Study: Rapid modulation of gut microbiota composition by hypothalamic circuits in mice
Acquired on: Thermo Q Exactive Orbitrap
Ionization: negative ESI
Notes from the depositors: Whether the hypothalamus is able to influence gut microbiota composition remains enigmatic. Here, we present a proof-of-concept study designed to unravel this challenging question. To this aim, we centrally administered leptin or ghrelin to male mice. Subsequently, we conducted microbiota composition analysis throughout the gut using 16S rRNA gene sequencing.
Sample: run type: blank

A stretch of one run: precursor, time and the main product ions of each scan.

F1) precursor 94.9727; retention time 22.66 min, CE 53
53.947; 63 | 80.004; 76 | 84.994; 71 | 87.913; 70 | 91.991; 100

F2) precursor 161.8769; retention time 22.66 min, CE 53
55.004; 11 | 61.988; 100 | 66.927; 13 | 143.867; 26 | 161.878; 29

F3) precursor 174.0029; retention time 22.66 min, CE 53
60.065; 9 | 61.988; 100 | 65.091; 7 | 94.015; 8

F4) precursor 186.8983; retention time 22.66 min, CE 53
61.954; 5 | 61.988; 100 | 69.074; 5 | 91.992; 9 | 122.896; 35 | 181.881; 7 | 186.899; 7

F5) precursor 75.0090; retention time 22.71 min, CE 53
53.886; 5 | 56.036; 5 | 56.968; 4 | 66.515; 4 | 75.009; 100

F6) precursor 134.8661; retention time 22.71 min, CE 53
64.614; 4 | 89.025; 5 | 103.245; 4 | 121.976; 4 | 134.867; 100

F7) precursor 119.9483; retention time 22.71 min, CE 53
61.988; 100 | 75.439; 4 | 80.620; 4 | 82.507; 4 | 91.993; 6 | 100.424; 5

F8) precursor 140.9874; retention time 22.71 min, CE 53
57.154; 32 | 71.495; 51 | 91.991; 100 | 98.060; 35 | 115.800; 38

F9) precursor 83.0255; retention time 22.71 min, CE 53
69.198; 8 | 77.863; 7 | 83.026; 100

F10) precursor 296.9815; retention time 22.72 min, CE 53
68.996; 100 | 91.990; 11 | 112.987; 9 | 119.093; 7 | 135.162; 6 | 158.883; 6

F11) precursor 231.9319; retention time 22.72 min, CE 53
61.988; 100 | 65.371; 8 | 67.549; 8 | 78.492; 10 | 91.991; 13 | 99.927; 18 | 102.292; 9 | 113.270; 11 | 160.233; 11

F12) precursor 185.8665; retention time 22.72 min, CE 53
61.988; 100 | 91.989; 33 | 91.994; 25 | 139.874; 85 | 157.884; 51

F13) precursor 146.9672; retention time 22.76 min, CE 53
61.988; 100

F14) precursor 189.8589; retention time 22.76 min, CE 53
61.988; 100 | 143.866; 57 | 161.877; 37 | 189.859; 5

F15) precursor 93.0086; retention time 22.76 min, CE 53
65.015; 59 | 80.893; 56 | 82.733; 61 | 93.011; 100

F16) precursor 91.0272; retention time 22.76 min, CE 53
64.752; 75 | 69.896; 100 | 86.708; 97

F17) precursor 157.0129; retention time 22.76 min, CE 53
63.389; 44 | 64.028; 34 | 70.299; 43 | 89.025; 100

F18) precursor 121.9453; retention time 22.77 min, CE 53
61.988; 100 | 91.993; 33 | 94.031; 48 | 117.118; 15

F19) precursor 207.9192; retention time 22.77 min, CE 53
61.988; 100 | 63.053; 11 | 70.096; 10 | 79.108; 9 | 87.926; 16 | 104.962; 10 | 108.958; 11

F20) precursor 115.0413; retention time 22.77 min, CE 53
68.996; 98 | 87.121; 63 | 91.989; 99 | 91.994; 100

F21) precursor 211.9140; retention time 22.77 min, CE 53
61.988; 100 | 68.996; 15 | 78.047; 20 | 85.000; 15 | 126.938; 18

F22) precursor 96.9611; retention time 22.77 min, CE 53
61.046; 6 | 78.960; 57 | 79.958; 33 | 96.961; 100

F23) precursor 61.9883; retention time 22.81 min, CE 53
61.988; 100

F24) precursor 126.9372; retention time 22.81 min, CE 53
70.670; 5 | 71.707; 5 | 82.947; 100 | 85.382; 5 | 110.882; 5

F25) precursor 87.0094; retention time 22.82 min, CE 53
54.981; 31 | 57.148; 32 | 60.807; 34 | 62.236; 31 | 65.007; 35 | 87.010; 100

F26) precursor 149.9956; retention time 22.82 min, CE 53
51.310; 80 | 55.795; 85 | 56.368; 83 | 57.086; 92 | 65.022; 83 | 66.521; 92 | 73.029; 83 | 92.582; 100

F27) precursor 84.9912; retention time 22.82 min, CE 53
72.141; 10 | 84.991; 100

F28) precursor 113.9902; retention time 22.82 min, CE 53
51.413; 16 | 51.702; 14 | 51.968; 12 | 68.996; 74 | 69.173; 16 | 69.999; 100 | 72.670; 16

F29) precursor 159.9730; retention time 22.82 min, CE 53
52.956; 3 | 60.019; 4 | 61.988; 100 | 83.053; 4 | 141.870; 17

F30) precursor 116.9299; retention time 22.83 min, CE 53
91.991; 12 | 99.927; 100 | 116.930; 31

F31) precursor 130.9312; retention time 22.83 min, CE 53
57.035; 26 | 61.988; 100 | 74.893; 27 | 86.941; 76 | 91.989; 34

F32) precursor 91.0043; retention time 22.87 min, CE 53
53.704; 73 | 59.121; 100 | 61.207; 96

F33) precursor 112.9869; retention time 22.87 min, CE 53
68.996; 100 | 112.987; 4

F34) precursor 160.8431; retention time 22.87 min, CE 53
54.988; 10 | 61.988; 25 | 86.923; 12 | 91.990; 17 | 158.811; 12 | 160.843; 100

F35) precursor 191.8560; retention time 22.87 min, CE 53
61.988; 100 | 72.049; 7 | 84.887; 9 | 91.989; 10 | 145.864; 38 | 163.875; 24 | 166.800; 9

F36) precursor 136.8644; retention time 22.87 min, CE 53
56.615; 8 | 59.234; 9 | 67.495; 10 | 91.359; 8 | 93.035; 35 | 110.705; 10 | 114.608; 10 | 136.864; 100

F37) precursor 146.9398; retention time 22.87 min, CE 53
61.988; 100

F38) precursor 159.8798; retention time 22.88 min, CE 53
61.988; 100 | 75.919; 4 | 97.063; 4 | 141.869; 12 | 159.880; 9

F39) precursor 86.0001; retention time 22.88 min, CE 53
61.008; 18 | 61.250; 19 | 63.336; 19 | 86.000; 100

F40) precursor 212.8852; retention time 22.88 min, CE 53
53.792; 13 | 61.988; 84 | 68.996; 25 | 74.706; 13 | 120.900; 100 | 133.333; 14 | 140.336; 13

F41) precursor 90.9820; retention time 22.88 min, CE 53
50.173; 78 | 52.988; 92 | 62.585; 89 | 63.019; 89 | 70.189; 96 | 80.398; 100

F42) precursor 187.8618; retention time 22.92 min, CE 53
61.988; 100 | 91.991; 3 | 141.869; 58 | 159.880; 38 | 187.862; 7

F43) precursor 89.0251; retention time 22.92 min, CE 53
59.014; 5 | 59.354; 3 | 59.695; 3 | 60.515; 3 | 65.700; 3 | 66.161; 3 | 70.927; 3 | 78.845; 3 | 89.025; 100

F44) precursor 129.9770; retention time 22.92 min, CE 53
61.988; 100

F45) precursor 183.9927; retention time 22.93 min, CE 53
68.996; 100 | 69.999; 47 | 103.859; 8 | 112.987; 8 | 113.990; 19

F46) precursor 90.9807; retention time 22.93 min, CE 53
51.485; 100 | 61.410; 93 | 65.144; 85 | 71.993; 91 | 82.832; 94

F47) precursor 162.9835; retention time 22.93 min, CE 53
56.029; 16 | 61.988; 100 | 64.932; 16 | 118.994; 77

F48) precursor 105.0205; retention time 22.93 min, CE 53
58.981; 10 | 59.014; 100 | 59.975; 9 | 75.109; 8 | 91.989; 19 | 91.994; 17 | 100.065; 10

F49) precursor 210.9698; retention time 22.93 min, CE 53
60.085; 10 | 68.996; 100 | 74.023; 9 | 91.990; 15 | 93.943; 11 | 112.987; 19 | 171.110; 11

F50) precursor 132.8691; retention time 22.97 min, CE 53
91.991; 5 | 96.382; 2 | 110.798; 2 | 112.987; 6 | 132.869; 100

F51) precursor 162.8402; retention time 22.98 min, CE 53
61.988; 61 | 112.969; 13 | 118.994; 29 | 162.841; 100

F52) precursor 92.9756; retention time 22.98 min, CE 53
57.961; 49 | 65.015; 69 | 77.021; 51 | 92.976; 100

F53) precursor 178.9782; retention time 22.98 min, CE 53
61.093; 7 | 84.991; 100 | 92.773; 6 | 101.317; 6 | 113.524; 7 | 151.847; 7

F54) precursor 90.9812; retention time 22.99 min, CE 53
52.440; 73 | 65.731; 100

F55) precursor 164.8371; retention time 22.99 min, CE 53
78.959; 68 | 91.991; 40 | 96.961; 100 | 97.126; 27 | 164.838; 78

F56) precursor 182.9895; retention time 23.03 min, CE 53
68.996; 100 | 112.987; 26

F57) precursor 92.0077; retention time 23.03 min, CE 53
54.003; 85 | 54.459; 81 | 54.547; 84 | 65.466; 87 | 81.537; 100

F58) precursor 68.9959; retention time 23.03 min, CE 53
66.781; 100

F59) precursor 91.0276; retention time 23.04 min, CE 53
84.430; 100 | 84.931; 87 | 86.166; 88

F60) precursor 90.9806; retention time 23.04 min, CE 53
59.770; 84 | 72.993; 100 | 73.118; 78

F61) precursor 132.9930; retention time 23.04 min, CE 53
68.996; 100 | 76.926; 12 | 91.868; 17

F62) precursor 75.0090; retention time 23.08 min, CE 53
63.037; 4 | 75.009; 100

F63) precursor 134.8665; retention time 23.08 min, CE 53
85.835; 4 | 134.867; 100

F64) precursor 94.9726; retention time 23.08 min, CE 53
50.432; 46 | 54.157; 48 | 62.829; 52 | 89.373; 55 | 91.992; 100

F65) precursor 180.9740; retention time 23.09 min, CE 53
49.999; 41 | 68.996; 75 | 83.026; 85 | 85.010; 39 | 92.921; 100 | 112.988; 48

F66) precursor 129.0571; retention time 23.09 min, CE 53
61.988; 8 | 84.944; 100 | 91.993; 9 | 105.099; 9

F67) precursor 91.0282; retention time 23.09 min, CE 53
54.496; 78 | 57.063; 77 | 57.954; 84 | 59.682; 75 | 61.132; 80 | 63.350; 77 | 66.338; 80 | 68.724; 75 | 86.572; 100 | 88.546; 88

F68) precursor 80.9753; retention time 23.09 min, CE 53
54.775; 94 | 59.033; 81 | 68.342; 95 | 77.396; 100

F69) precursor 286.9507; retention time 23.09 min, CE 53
68.996; 100 | 91.991; 28 | 168.171; 16 | 262.880; 15

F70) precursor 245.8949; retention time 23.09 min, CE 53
61.988; 100

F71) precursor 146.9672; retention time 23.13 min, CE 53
61.988; 100

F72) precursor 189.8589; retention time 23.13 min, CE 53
61.988; 100 | 143.867; 55 | 161.877; 43 | 189.859; 6

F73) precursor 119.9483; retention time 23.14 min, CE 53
50.080; 4 | 61.988; 100 | 65.905; 4 | 119.948; 5

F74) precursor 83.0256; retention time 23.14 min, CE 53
52.209; 6 | 54.187; 5 | 57.174; 5 | 61.750; 6 | 62.242; 6 | 62.314; 6 | 68.538; 6 | 83.026; 100

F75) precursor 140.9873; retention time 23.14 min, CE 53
50.270; 35 | 68.996; 47 | 76.558; 42 | 91.993; 100 | 109.493; 42 | 112.146; 45 | 124.408; 39

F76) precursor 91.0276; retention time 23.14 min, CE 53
52.254; 100 | 52.393; 76 | 58.511; 83 | 61.514; 78 | 61.518; 83 | 77.180; 90 | 84.962; 91

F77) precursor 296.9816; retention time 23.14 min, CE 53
68.996; 100 | 112.987; 9 | 174.896; 7 | 214.915; 9 | 252.811; 8

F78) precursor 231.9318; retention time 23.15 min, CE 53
61.815; 7 | 61.988; 100 | 72.567; 9 | 89.758; 9 | 91.991; 17 | 97.558; 8 | 99.927; 18 | 104.740; 8 | 130.716; 10 | 145.457; 8 | 160.342; 9

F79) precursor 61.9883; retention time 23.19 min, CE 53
61.988; 100

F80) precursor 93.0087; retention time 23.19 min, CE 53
63.000; 89 | 71.274; 79 | 73.179; 98 | 80.373; 86 | 93.010; 100

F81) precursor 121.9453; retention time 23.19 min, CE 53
61.988; 100 | 66.035; 29 | 69.884; 11 | 91.988; 17 | 91.993; 19 | 94.031; 31 | 104.949; 13

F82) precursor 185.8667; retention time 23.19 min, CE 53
61.988; 100 | 66.096; 14 | 88.878; 16 | 93.919; 18 | 103.028; 16 | 139.875; 60 | 172.015; 21

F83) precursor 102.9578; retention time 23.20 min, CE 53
53.662; 37 | 57.035; 69 | 59.014; 100 | 59.829; 41 | 60.208; 48 | 72.749; 47

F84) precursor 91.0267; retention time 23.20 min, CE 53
66.681; 100

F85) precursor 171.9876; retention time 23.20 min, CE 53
59.976; 9 | 61.988; 100 | 69.401; 9 | 70.710; 10 | 104.448; 8

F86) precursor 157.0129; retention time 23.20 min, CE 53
89.025; 74 | 91.991; 100 | 109.005; 63 | 118.895; 63

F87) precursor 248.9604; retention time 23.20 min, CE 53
61.988; 48 | 66.031; 57 | 91.991; 100 | 92.921; 66 | 99.927; 76 | 133.162; 67 | 141.921; 53

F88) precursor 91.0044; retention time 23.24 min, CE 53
62.873; 100 | 64.310; 76 | 73.610; 87 | 80.122; 87 | 82.226; 85

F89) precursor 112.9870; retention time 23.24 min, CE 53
68.996; 100 | 112.987; 4

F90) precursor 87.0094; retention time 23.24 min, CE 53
59.994; 28 | 68.955; 29 | 73.388; 32 | 87.010; 100

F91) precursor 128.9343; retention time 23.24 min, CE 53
52.156; 6 | 74.144; 8 | 74.232; 7 | 84.944; 100 | 91.992; 9 | 102.254; 7 | 106.372; 7 | 112.926; 6 | 117.257; 7 | 126.288; 7
